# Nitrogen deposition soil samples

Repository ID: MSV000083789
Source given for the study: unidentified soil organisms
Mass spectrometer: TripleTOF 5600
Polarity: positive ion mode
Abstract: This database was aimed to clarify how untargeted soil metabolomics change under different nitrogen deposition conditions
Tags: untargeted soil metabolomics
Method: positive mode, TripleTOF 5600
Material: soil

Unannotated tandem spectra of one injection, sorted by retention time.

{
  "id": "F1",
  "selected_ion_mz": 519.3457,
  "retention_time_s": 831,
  "peak_list": [[519.3408, 100], [353.1364, 2], [326.9574, 5], [281.0501, 3], [147.0673, 7]]
}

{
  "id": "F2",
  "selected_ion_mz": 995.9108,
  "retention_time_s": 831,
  "peak_list": [[995.9043, 100], [977.9077, 11], [977.8819, 15], [695.6464, 3], [695.6270, 3], [683.5969, 25], [665.6465, 5], [665.5959, 86], [401.3551, 18], [401.3390, 9], [384.3274, 20], [384.3116, 9], [133.0621, 2]]
}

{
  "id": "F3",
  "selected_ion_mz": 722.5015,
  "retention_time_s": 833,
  "peak_list": [[722.4958, 100], [705.6189, 14], [705.4898, 12], [705.4484, 6], [677.6879, 12], [669.6075, 14], [663.6758, 5], [663.6397, 7], [663.4468, 18], [649.6844, 6], [645.6345, 24], [607.3890, 7], [495.2597, 6], [386.3293, 4], [381.3785, 5], [291.2285, 6], [133.0882, 4], [89.0600, 7]]
}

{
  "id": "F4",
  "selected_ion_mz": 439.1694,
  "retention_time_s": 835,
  "peak_list": [[439.1712, 79], [397.1445, 20], [371.1527, 9], [371.1445, 21], [360.3197, 35], [354.1328, 5], [318.2787, 100], [276.2313, 35], [164.0811, 19], [163.0696, 19], [145.0644, 6], [133.0631, 11], [94.0683, 7], [91.0564, 12], [80.0501, 45]]
}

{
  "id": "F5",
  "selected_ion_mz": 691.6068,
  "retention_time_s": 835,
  "peak_list": [[691.6121, 100], [679.6199, 2], [679.5697, 18]]
}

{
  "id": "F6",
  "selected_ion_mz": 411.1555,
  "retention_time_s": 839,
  "peak_list": [[411.1538, 100], [394.3221, 9], [353.1328, 6], [348.1658, 6], [217.0235, 3], [217.0143, 14], [80.9475, 3]]
}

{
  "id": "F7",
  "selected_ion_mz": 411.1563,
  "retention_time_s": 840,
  "peak_list": [[394.3257, 31], [353.1384, 100], [353.1220, 30], [343.2320, 22], [332.2949, 57], [248.2002, 25], [217.1041, 23], [217.0150, 84], [133.0889, 9], [133.0628, 9], [107.0459, 16], [98.9218, 8], [89.0601, 19], [81.0528, 18], [80.9478, 37], [80.0521, 35]]
}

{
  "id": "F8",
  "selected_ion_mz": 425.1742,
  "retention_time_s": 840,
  "peak_list": [[425.1689, 100], [155.0662, 5], [89.0611, 12], [80.9485, 8]]
}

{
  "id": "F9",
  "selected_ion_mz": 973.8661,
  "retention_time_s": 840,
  "peak_list": [[973.8652, 100], [739.5875, 17], [739.5513, 21], [724.5899, 1], [723.6025, 1], [689.6078, 4]]
}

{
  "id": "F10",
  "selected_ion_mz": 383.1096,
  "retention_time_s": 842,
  "peak_list": [[383.1107, 22], [298.2014, 38], [122.0943, 49], [102.0934, 56], [94.0628, 11], [91.0529, 100], [85.1021, 31], [80.0518, 59], [71.0843, 28]]
}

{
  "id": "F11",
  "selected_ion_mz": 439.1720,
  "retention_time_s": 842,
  "peak_list": [[439.1694, 100], [397.1318, 5], [371.1368, 12], [360.3395, 4], [360.3224, 9], [354.1491, 3], [353.1328, 6], [318.2785, 12], [276.2355, 10], [272.1301, 2], [219.1005, 2], [163.0719, 2], [146.0749, 2], [133.0665, 10], [107.9709, 1], [107.0511, 1], [91.0548, 5], [80.0508, 21]]
}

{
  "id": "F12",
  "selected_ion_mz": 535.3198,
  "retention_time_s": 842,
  "peak_list": [[535.3246, 63], [518.2211, 13], [415.0391, 24], [326.9772, 25], [326.9511, 7], [290.2477, 7], [281.0651, 48], [281.0492, 100], [265.0240, 3], [248.1971, 25], [207.0335, 3], [147.0632, 24]]
}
